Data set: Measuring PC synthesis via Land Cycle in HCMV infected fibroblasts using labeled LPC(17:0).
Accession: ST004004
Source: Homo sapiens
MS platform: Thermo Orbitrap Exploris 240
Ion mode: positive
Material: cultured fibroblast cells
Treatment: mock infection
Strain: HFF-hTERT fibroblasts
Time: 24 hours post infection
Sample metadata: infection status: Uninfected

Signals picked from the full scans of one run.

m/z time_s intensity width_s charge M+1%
513.843 28 1.0e5 2 - -
209.117 32 8.5e4 8 - -
288.922 53 9.5e4 62 - -
366.721 84 6.0e4 3 - -
660.508 85 8.3e4 7 - -
658.511 85 8.1e4 2 - -
1068.215 85 6.6e4 3 - -
600.553 85 6.6e4 5 - -
1066.218 85 6.2e4 6 - -
550.608 86 2.3e5 19 - -
778.522 86 1.1e5 16 - -
1070.212 86 9.3e4 4 - -
718.466 86 8.6e4 4 - -
662.518 86 6.8e4 9 - -
661.519 86 5.7e4 6 - -
772.531 86 4.9e5 13 - -
773.492 86 2.8e5 13 - -
902.352 86 2.4e5 16 - -
372.738 86 1.9e5 17 - -
374.735 86 1.7e5 20 - -
610.563 86 1.5e5 25 - -
750.712 86 1.3e5 8 - -
254.824 86 1.3e5 17 - -
747.754 86 9.6e4 10 - -
667.523 86 9.6e4 6 - -
745.757 86 6.8e4 9 - -
777.486 87 5.6e5 19 1 15
770.533 87 4.3e5 12 - -
767.575 87 3.9e5 12 - -
1312.058 87 3.8e5 17 - -
606.569 87 3.7e5 23 - -
960.311 87 3.4e5 16 - -
724.483 87 3.4e5 10 1 44
1305.106 87 2.6e5 16 - -
757.665 87 2.2e5 8 - -
768.536 87 2.2e5 12 - -
722.486 87 2.1e5 16 1 70
1292.236 87 1.9e5 10 - -
813.418 87 1.8e5 11 - -
812.419 87 1.8e5 5 - -
763.581 87 1.7e5 13 - -
783.477 87 1.5e5 12 - -
964.305 87 1.5e5 10 - -
953.358 87 1.4e5 10 1 56
776.450 87 1.4e5 13 - -
952.323 87 1.2e5 12 - -
951.361 87 1.1e5 11 1 93
753.462 87 1.1e5 12 - -
1279.292 87 1.0e5 10 - -
1304.144 87 1.0e5 16 - -
1275.373 87 1.0e5 12 - -
1292.162 87 8.8e4 10 - -
1300.077 87 8.4e4 12 - -
1041.295 87 8.0e4 13 - -
766.540 87 7.7e4 7 - -
1059.364 87 7.2e4 7 - -
436.688 87 6.1e4 16 - -
775.489 88 4.9e5 15 - -
1306.067 88 4.6e5 15 - -
608.566 88 4.1e5 13 - -
900.355 88 3.7e5 18 - -
430.696 88 3.4e5 19 - -
769.572 88 3.3e5 12 - -
664.528 88 3.2e5 17 1 28
1014.276 88 3.1e5 16 - -
765.578 88 3.1e5 12 - -
548.611 88 2.9e5 18 - -
1288.243 88 2.7e5 10 - -
1298.154 88 2.7e5 14 - -
1291.201 88 2.4e5 11 - -
668.522 88 2.3e5 15 - -
788.433 88 2.2e5 21 - -
759.661 88 2.1e5 7 - -
1281.290 88 2.0e5 9 - -
755.667 88 1.9e5 8 - -
1285.284 88 1.8e5 11 - -
1280.328 88 1.6e5 11 - -
434.691 88 1.5e5 21 - -
810.422 88 1.5e5 9 - -
752.709 88 1.4e5 9 - -
1309.099 88 1.4e5 10 - -
758.626 88 1.3e5 16 - -
1364.026 88 1.1e5 21 1 83
950.881 88 1.1e5 8 - -
1273.376 88 1.0e5 12 - -
612.560 88 8.6e4 7 - -
1061.842 88 8.6e4 7 - -
749.751 88 8.5e4 9 - -
721.488 88 8.1e4 10 - -
748.715 88 7.9e4 6 - -
1311.096 88 7.9e4 19 - -
1306.141 88 7.9e4 16 - -
947.405 88 7.9e4 10 - -
906.346 88 7.6e4 19 - -
808.425 88 7.6e4 7 - -
1295.676 88 7.2e4 7 - -
1128.196 88 6.6e4 15 - -
943.929 88 6.2e4 8 - -
1031.384 88 6.0e4 8 - -
490.652 89 3.4e5 19 - -
